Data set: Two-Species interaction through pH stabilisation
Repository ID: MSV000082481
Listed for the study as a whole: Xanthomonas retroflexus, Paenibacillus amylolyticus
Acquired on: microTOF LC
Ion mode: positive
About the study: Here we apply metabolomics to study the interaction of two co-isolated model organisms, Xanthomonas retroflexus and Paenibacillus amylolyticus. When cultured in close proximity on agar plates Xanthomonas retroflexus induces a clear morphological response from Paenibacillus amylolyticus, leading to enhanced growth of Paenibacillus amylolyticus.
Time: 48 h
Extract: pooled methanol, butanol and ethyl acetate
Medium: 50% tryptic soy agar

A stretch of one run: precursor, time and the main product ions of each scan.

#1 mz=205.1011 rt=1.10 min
m/z, norm. int. [%]
91.054, 7
115.056, 46
116.060, 8
117.058, 26
118.066, 100
119.070, 5
130.067, 22
132.081, 26
142.067, 20
143.073, 47
144.081, 34
146.062, 38
147.066, 6
159.091, 8
170.063, 16
188.072, 7

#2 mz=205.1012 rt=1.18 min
m/z, norm. int. [%]
91.054, 7
115.056, 49
116.058, 9
117.060, 39
118.067, 100
119.070, 10
128.052, 8
130.066, 21
132.081, 25
142.068, 24
143.074, 74
144.081, 33
146.062, 41
147.069, 7
159.092, 10
170.062, 17
188.073, 6

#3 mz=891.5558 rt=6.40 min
m/z, norm. int. [%]
299.260, 100
300.264, 19
311.260, 78
312.264, 14

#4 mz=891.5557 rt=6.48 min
m/z, norm. int. [%]
216.066, 6
268.268, 6
280.268, 6
299.260, 89
300.265, 16
311.260, 100
312.264, 19
379.228, 7
391.226, 6
422.269, 15
434.267, 13
435.271, 5
440.279, 23
441.281, 5
452.278, 28
453.280, 6

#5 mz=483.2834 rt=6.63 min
m/z, norm. int. [%]
98.984, 4
155.012, 6
184.075, 12
299.256, 5
311.260, 100
312.263, 16

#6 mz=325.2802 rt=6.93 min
m/z, norm. int. [%]
152.064, 11
165.074, 18
166.078, 8
167.088, 86
168.090, 16
176.065, 7
177.072, 30
178.079, 34
179.086, 31
194.075, 14
195.083, 91
196.085, 15
205.073, 19
223.077, 100
224.083, 26
233.060, 9
234.067, 5
251.074, 10

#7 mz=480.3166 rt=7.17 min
m/z, norm. int. [%]
308.298, 16
309.302, 5
339.292, 100
340.297, 26

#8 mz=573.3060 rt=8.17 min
m/z, norm. int. [%]
139.086, 10
196.096, 3
197.103, 3
267.137, 6
332.085, 6
333.095, 7
443.240, 6
555.287, 2
573.300, 100

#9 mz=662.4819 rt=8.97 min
m/z, norm. int. [%]
109.103, 4
237.221, 5
268.265, 6
299.262, 5
521.456, 100
522.460, 34
523.464, 15

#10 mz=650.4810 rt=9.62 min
m/z, norm. int. [%]
123.118, 4
254.251, 6
268.267, 6
285.248, 6
299.258, 5
507.442, 45
508.442, 20
509.456, 100
510.460, 26
511.464, 5

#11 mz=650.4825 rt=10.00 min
m/z, norm. int. [%]
254.250, 9
268.266, 9
285.246, 5
299.259, 5
507.441, 33
508.443, 17
509.456, 100
510.458, 32
511.460, 6

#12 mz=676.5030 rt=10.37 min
m/z, norm. int. [%]
219.213, 4
237.224, 12
268.266, 8
280.266, 7
311.261, 6
533.456, 16
534.463, 7
535.472, 100
536.476, 32
537.484, 12

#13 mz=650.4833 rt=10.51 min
m/z, norm. int. [%]
211.208, 12
254.252, 5
268.267, 7
285.245, 6
299.260, 7
507.441, 8
508.445, 5
509.456, 100
510.459, 35
511.464, 7

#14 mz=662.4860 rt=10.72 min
m/z, norm. int. [%]
109.101, 5
266.249, 6
268.264, 9
299.257, 10
521.454, 100
522.457, 46
523.469, 43
524.473, 15

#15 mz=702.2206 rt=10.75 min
m/z, norm. int. [%]
120.968, 6
164.010, 8
207.034, 9
223.066, 35
224.067, 6
225.046, 22
226.045, 4
267.001, 16
281.052, 23
282.050, 4
285.011, 29
286.013, 8
297.087, 10
299.063, 38
300.065, 14
301.062, 6
341.018, 20
342.021, 5
355.071, 100
356.072, 33
357.069, 15
359.028, 43
360.030, 15
361.030, 8
371.103, 13
372.107, 4
373.089, 7
415.038, 5
429.087, 14
430.090, 7
535.475, 7
557.451, 5
558.460, 4
561.486, 16
562.491, 7
563.503, 8

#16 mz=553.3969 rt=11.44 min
m/z, norm. int. [%]
263.199, 6
313.181, 100
314.185, 15
315.179, 5

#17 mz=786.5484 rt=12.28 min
m/z, norm. int. [%]
123.094, 18
124.088, 100
125.086, 10
383.140, 4
439.206, 13
440.201, 6
495.267, 27
496.269, 9
551.326, 31
552.330, 8
607.390, 20
608.393, 7
663.458, 7
